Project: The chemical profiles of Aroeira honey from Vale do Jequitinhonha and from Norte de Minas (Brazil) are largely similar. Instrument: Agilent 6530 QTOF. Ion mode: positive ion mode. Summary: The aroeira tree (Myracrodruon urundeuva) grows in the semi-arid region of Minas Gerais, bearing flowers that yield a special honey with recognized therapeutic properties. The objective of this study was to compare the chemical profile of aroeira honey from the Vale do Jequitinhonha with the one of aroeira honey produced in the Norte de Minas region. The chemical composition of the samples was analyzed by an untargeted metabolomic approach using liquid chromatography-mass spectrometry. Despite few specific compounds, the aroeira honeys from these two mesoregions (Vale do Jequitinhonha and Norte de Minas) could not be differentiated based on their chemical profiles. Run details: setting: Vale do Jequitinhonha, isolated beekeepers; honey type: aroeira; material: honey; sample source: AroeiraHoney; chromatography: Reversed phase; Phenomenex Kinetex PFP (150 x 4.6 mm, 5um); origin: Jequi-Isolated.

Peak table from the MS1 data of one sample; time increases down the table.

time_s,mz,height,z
617,293.126,1.2e3,-
617,137.098,1.2e3,-
617,153.053,1.1e3,-
617,399.222,1.0e3,-
618,147.116,1.5e3,-
618,262.110,1.5e3,-
618,225.107,1.1e3,-
618,127.074,1.4e3,-
618,265.024,1.2e3,-
618,441.296,1.1e3,-
618,327.137,1.0e3,-
619,258.113,3.0e3,-
619,273.130,1.2e3,-
619,290.101,9.6e2,-
619,111.010,9.6e2,-
619,270.113,3.7e3,-
619,149.057,2.0e3,-
619,378.094,1.3e3,-
619,303.143,1.2e3,-
619,109.038,1.1e3,-
620,267.063,2.5e3,-
620,382.149,1.2e3,-
620,105.034,1.2e3,-
620,307.146,1.2e3,-
620,316.117,1.1e3,-
620,367.130,1.9e3,-
620,443.802,1.1e3,-
621,195.092,2.9e3,-
621,399.146,1.3e3,-
621,363.113,1.2e3,-
621,109.070,1.1e3,-
621,217.105,9.5e2,-
621,361.142,1.6e3,-
621,435.183,1.2e3,-
621,271.116,1.1e3,-
622,283.108,2.8e3,-
622,170.996,1.1e3,-
623,315.155,1.9e3,-
623,388.131,1.3e3,-
623,245.077,1.2e3,-
623,215.129,1.2e3,-
624,367.066,1.8e3,-
624,311.137,1.3e3,-
624,165.127,2.2e3,-
624,321.096,1.3e3,-
624,161.133,1.3e3,-
624,137.095,1.0e3,-
624,307.110,9.8e2,-
625,207.099,3.9e3,-
625,119.085,3.0e3,-
625,189.127,2.9e3,-
625,121.101,2.8e3,-
625,309.102,1.8e3,-
625,137.062,1.3e3,-
625,109.064,1.2e3,-
625,132.101,1.0e3,-
625,353.114,1.3e3,-
625,473.193,1.0e3,-
626,185.070,2.0e3,-
626,111.080,1.1e3,-
626,195.033,3.3e3,-
626,240.943,2.7e3,-
626,351.171,1.8e3,-
626,520.334,1.6e3,-
626,219.059,1.3e3,-
626,111.085,1.2e3,-
626,323.139,1.2e3,-
627,183.092,3.1e3,-
627,329.173,1.9e3,-
627,261.127,1.6e3,-
627,151.112,1.4e3,-
627,197.070,2.1e3,-
627,124.991,1.5e3,-
627,328.144,1.2e3,-
627,133.102,1.1e3,-
628,123.117,3.3e3,-
628,293.099,3.2e3,-
628,312.167,2.2e3,-
628,387.135,1.6e3,-
628,139.076,1.3e3,-
628,503.304,1.2e3,-
628,277.145,1.1e3,-
628,219.064,1.1e3,-
628,139.007,1.1e3,-
628,125.060,1.0e3,-
628,287.111,2.0e3,-
628,303.121,1.9e3,-
628,312.164,1.8e3,-
628,147.117,1.3e3,-
628,291.113,1.2e3,-
628,110.070,1.2e3,-
628,179.060,1.1e3,-
628,116.931,1.1e3,-
629,365.094,2.8e3,-
629,393.108,2.3e3,-
629,229.016,1.5e3,-
629,179.065,1.3e3,-
629,353.150,1.2e3,-
629,120.953,1.0e3,-
629,184.083,9.5e2,-
629,200.060,2.1e3,-
629,150.126,1.2e3,-
630,539.267,1.3e3,-
630,167.063,1.2e3,-
630,122.129,1.0e3,-
630,249.109,1.2e3,-
630,287.145,1.2e3,-
630,459.190,1.2e3,-
630,336.135,1.1e3,-
631,374.196,1.8e3,-
631,138.089,1.7e3,-
631,249.147,2.4e3,-
631,112.955,1.7e3,-
631,201.123,1.6e3,-
631,167.035,1.1e3,-
632,209.153,2.9e3,-
632,355.130,2.1e3,-
632,131.085,1.3e3,-
632,125.099,1.1e3,-
632,377.215,1.0e3,-
632,199.065,2.2e3,-
632,265.025,1.2e3,-
632,150.123,1.1e3,-
632,110.073,1.1e3,-
633,197.049,2.6e3,-
633,145.068,1.1e3,-
633,303.179,2.0e3,-
633,323.141,1.9e3,-
633,152.981,9.9e2,-
634,303.140,1.3e3,-
634,109.076,1.2e3,-
634,308.089,1.1e3,-
634,155.069,9.7e2,-
634,311.108,9.5e2,-
634,351.142,9.5e2,-
634,477.202,1.4e3,1
634,240.096,1.4e3,-
634,125.096,1.2e3,-
634,341.144,9.5e2,-
635,210.123,1.4e3,-
635,173.081,3.1e3,-
635,217.106,2.1e3,-
635,269.130,1.3e3,-
635,150.128,1.2e3,-
635,181.076,9.7e2,-
636,232.133,3.4e3,-
636,165.054,2.3e3,-
636,109.071,1.4e3,-
636,281.095,1.3e3,-
636,137.964,1.1e3,-
636,111.044,1.1e3,-
636,279.158,1.1e3,-
636,339.135,3.3e3,-
636,293.129,1.2e3,-
637,165.056,2.8e3,-
637,116.976,1.8e3,-
637,150.091,1.8e3,-
637,133.101,1.5e3,-
637,193.123,1.3e3,-
638,367.063,1.6e3,-
638,460.275,1.6e3,-
638,287.106,1.3e3,-
638,135.078,1.2e3,-
638,348.129,1.2e3,-
638,167.067,1.0e3,-
638,151.032,1.0e3,-
638,147.117,1.0e3,-
638,273.094,9.8e2,-
638,205.016,2.9e3,-
638,371.125,1.9e3,-
638,271.204,1.1e3,-
639,517.225,2.8e3,-
639,280.098,1.5e3,-
639,196.052,1.1e3,-
639,279.159,1.3e3,-
639,289.154,1.3e3,-
639,245.078,1.2e3,-
639,237.107,1.1e3,-
640,214.060,1.3e3,-
640,292.147,1.4e3,-
640,479.207,1.0e3,-
641,179.143,2.6e3,-
641,441.802,1.4e3,-
641,186.148,1.3e3,-
641,216.979,1.1e3,-
641,237.111,1.0e3,-
642,263.090,2.3e3,-
642,267.116,1.7e3,-
642,371.163,1.7e3,-
642,109.066,3.7e3,-
642,347.084,3.3e3,-
642,265.057,2.6e3,-
642,119.050,2.1e3,-
642,369.147,2.0e3,-
642,350.110,1.9e3,-
642,564.361,1.6e3,-
642,213.047,1.3e3,-
642,365.105,1.3e3,-
642,353.303,1.2e3,-
642,255.026,1.1e3,-
